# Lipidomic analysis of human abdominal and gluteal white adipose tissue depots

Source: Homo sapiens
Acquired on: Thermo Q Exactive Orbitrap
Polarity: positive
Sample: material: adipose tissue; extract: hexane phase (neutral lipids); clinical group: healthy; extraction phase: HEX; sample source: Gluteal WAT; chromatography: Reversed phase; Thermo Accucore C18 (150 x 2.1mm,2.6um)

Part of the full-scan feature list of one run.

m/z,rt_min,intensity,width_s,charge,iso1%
932.829,17.54,1.4e6,16,1,63
880.794,17.54,1.0e6,24,1,73
852.764,17.54,7.4e5,24,1,61
817.775,17.54,7.1e5,26,-,-
994.787,17.54,6.4e5,10,-,-
354.285,17.54,3.4e5,463,-,-
795.710,17.54,3.3e5,21,-,-
313.238,17.54,2.9e5,18,-,-
253.216,17.54,2.1e5,55,-,-
909.751,17.58,1.3e6,16,-,-
915.670,17.58,1.1e6,18,1,67
821.728,17.58,4.4e5,26,-,-
937.777,17.58,3.9e5,24,-,-
281.248,17.58,3.2e5,455,-,-
906.642,17.58,3.2e5,36,-,-
957.639,17.58,3.1e5,18,-,-
483.409,17.58,2.1e5,63,-,-
863.692,17.63,1.8e6,10,1,81
577.520,17.63,1.5e6,34,-,-
842.640,17.63,1.4e6,26,-,-
904.740,17.63,6.9e5,16,1,80
779.620,17.63,4.5e5,18,-,-
747.649,17.63,4.3e5,26,-,-
905.640,17.63,3.3e5,18,-,-
518.431,17.63,2.1e5,18,-,-
842.658,17.67,1.1e6,21,-,-
932.656,17.67,4.0e5,36,1,75
860.684,17.67,3.8e5,63,-,-
571.474,17.67,3.2e5,16,-,-
291.253,17.67,2.4e5,44,-,-
530.406,17.67,2.1e5,24,-,-
1128.316,17.72,1.8e6,10,1,104
887.651,17.72,1.0e6,18,1,64
941.685,17.72,9.2e5,36,-,-
641.467,17.72,3.7e5,44,-,-
973.724,17.72,3.4e5,16,-,-
453.326,17.72,2.2e5,271,-,-
930.760,17.76,3.6e5,23,-,-
774.732,17.80,4.5e5,13,-,-
913.669,17.84,1.2e6,21,1,54
861.641,17.84,8.7e5,13,1,48
939.684,17.84,8.4e5,31,1,74
279.232,17.84,6.4e5,1103,-,-
474.307,17.84,4.1e5,299,-,-
273.168,17.84,3.9e5,50,-,-
488.873,17.84,2.7e5,29,-,-
453.396,17.84,1.8e5,21,-,-
859.681,17.89,7.0e5,39,-,-
778.619,17.89,3.9e5,21,-,-
293.212,17.89,3.7e5,782,-,-
948.714,17.89,2.9e5,10,-,-
507.442,17.89,2.6e5,18,-,-
548.505,17.89,2.3e5,39,-,-
447.348,17.89,2.1e5,29,-,-
340.358,17.89,2.0e5,52,-,-
773.606,17.93,8.6e5,16,1,46
965.701,17.93,7.4e5,21,1,77
851.655,17.93,7.3e5,21,1,56
902.818,17.93,6.7e5,851,-,-
752.607,17.93,3.6e5,10,-,-
808.732,17.93,3.3e5,21,-,-
420.886,17.93,2.6e5,18,-,-
957.670,17.93,2.2e5,18,-,-
998.808,17.93,2.1e5,16,-,-
825.639,17.97,1.1e6,21,1,61
436.343,17.97,2.3e5,23,-,-
309.206,17.97,2.1e5,39,-,-
451.231,17.97,2.0e5,21,-,-
447.905,17.97,1.9e5,16,-,-
265.180,17.97,1.5e5,18,-,-
884.733,18.02,1.7e6,23,1,53
776.751,18.02,1.2e6,13,1,54
799.625,18.02,9.8e5,26,1,47
939.740,18.02,8.7e5,21,1,65
603.535,18.02,8.1e5,23,1,47
947.846,18.02,7.5e5,42,1,71
973.804,18.02,4.2e5,24,-,-
747.590,18.02,3.1e5,13,-,-
885.694,18.06,6.7e5,31,1,62
419.247,18.06,3.2e5,81,-,-
540.448,18.06,2.8e5,318,-,-
869.630,18.06,2.6e5,29,-,-
600.469,18.06,1.9e5,36,-,-
913.725,18.11,1.2e6,10,1,46
877.670,18.11,4.7e5,10,-,-
251.201,18.11,3.4e5,52,-,-
958.675,18.11,3.2e5,29,-,-
953.745,18.11,3.1e5,13,-,-
309.227,18.11,2.2e5,31,-,-
343.132,18.11,1.9e5,29,-,-
910.750,18.15,1.4e6,16,1,61
927.730,18.15,1.2e6,34,1,31
946.840,18.15,1.1e6,34,-,-
802.767,18.15,9.9e5,26,1,65
859.720,18.15,8.2e5,13,-,-
942.696,18.15,6.7e5,18,-,-
975.741,18.15,5.4e5,16,1,57
685.202,18.15,2.2e5,31,-,-
331.003,18.15,2.0e5,18,-,-
887.712,18.19,7.8e5,10,-,-
956.772,18.19,6.0e5,8,-,-
936.824,18.19,5.3e5,21,-,-
950.791,18.19,5.3e5,29,1,57
958.788,18.19,4.3e5,16,-,-
447.279,18.19,3.7e5,235,-,-
885.771,18.24,6.3e5,21,-,-
881.632,18.24,5.8e5,10,-,-
396.367,18.24,3.4e5,52,-,-
600.520,18.24,2.4e5,42,-,-
520.445,18.28,1.1e6,31,-,-
823.743,18.28,1.1e6,21,-,-
909.661,18.28,5.5e5,10,-,-
903.822,18.28,5.5e5,513,-,-
938.783,18.28,5.4e5,16,-,-
952.743,18.28,4.9e5,10,-,-
775.684,18.37,1.0e6,21,-,-
327.382,18.37,3.1e5,428,-,-
828.717,18.41,1.2e6,10,-,-
801.699,18.45,1.6e6,29,1,82
996.801,18.45,1.4e6,23,1,73
577.519,18.50,1.3e6,24,1,51
749.665,18.50,1.3e6,13,-,-
867.671,18.50,1.2e6,42,-,-
818.599,18.54,1.2e6,21,-,-
512.416,18.54,3.9e5,159,-,-
305.303,18.54,3.3e5,50,-,-
545.458,18.58,1.7e6,26,1,40
395.364,18.58,1.5e6,18,-,-
468.413,18.58,1.0e6,24,-,-
332.331,18.58,2.8e5,39,-,-
871.873,18.63,1.3e6,29,-,-
452.323,18.63,7.5e5,530,-,-
599.503,18.67,1.6e6,18,-,-
944.703,18.67,1.1e6,31,-,-
604.582,18.67,9.9e5,10,-,-
845.810,18.71,1.7e6,29,-,-
571.472,18.71,6.7e5,16,-,-
286.238,18.71,4.2e5,21,-,-
354.285,18.71,2.9e5,18,-,-
969.719,18.76,1.8e6,16,1,59
897.656,18.76,1.3e6,29,-,-
926.813,18.76,1.1e6,13,-,-
960.684,18.76,5.0e5,29,-,-
329.005,18.76,4.5e5,10,-,-
628.551,18.76,3.7e5,13,-,-
259.154,18.76,3.2e5,42,-,-
844.849,18.80,1.5e6,13,-,-
446.276,18.80,1.3e6,455,-,-
879.744,18.80,1.0e6,21,-,-
901.775,18.80,7.9e5,34,-,-
488.396,18.80,5.7e5,55,-,-
597.487,18.80,5.4e5,21,-,-
313.144,18.80,4.3e5,37,-,-
915.680,18.85,1.3e6,16,-,-
914.731,18.89,5.5e5,18,-,-
261.222,18.89,4.1e5,18,-,-
327.008,18.89,3.8e5,21,-,-
853.731,18.93,1.5e6,37,-,-
752.673,18.93,1.4e6,16,1,43
418.244,18.93,1.3e6,383,-,-
807.807,18.93,7.3e5,16,-,-
941.706,18.98,1.6e6,18,1,69
911.778,18.98,1.3e6,21,-,-
561.488,18.98,5.5e5,29,-,-
993.709,18.98,4.3e5,10,-,-
423.199,18.98,3.8e5,18,-,-
343.295,18.98,2.4e5,21,-,-
801.640,19.02,7.0e5,13,-,-
916.796,19.02,6.1e5,18,-,-
327.079,19.02,3.6e5,42,-,-
251.047,19.02,3.4e5,26,-,-
832.823,19.06,1.9e6,21,-,-
853.669,19.06,1.7e6,16,1,48
832.658,19.06,1.6e6,21,-,-
827.655,19.06,1.0e6,21,1,73
535.473,19.06,9.3e5,26,-,-
832.806,19.06,7.9e5,21,-,-
392.288,19.06,7.5e5,34,-,-
507.442,19.06,5.3e5,21,-,-
887.712,19.06,4.9e5,10,-,-
906.702,19.06,3.9e5,10,-,-
556.444,19.06,3.6e5,26,-,-
273.168,19.06,2.2e5,18,-,-
897.700,19.11,1.6e6,10,-,-
947.844,19.11,7.0e5,34,-,-
769.713,19.11,6.7e5,16,-,-
279.160,19.11,5.7e5,26,-,-
371.316,19.11,5.1e5,44,-,-
329.006,19.11,4.0e5,16,-,-
420.332,19.11,4.0e5,29,-,-
759.650,19.15,1.7e6,10,-,-
879.684,19.15,1.3e6,10,-,-
940.799,19.15,7.8e5,16,-,-
931.701,19.15,5.2e5,16,-,-
509.458,19.15,4.8e5,18,-,-
311.222,19.15,3.7e5,21,-,-
481.425,19.15,3.2e5,34,-,-
944.717,19.19,1.8e6,10,-,-
975.822,19.19,1.3e6,21,1,84
905.696,19.19,9.2e5,16,-,-
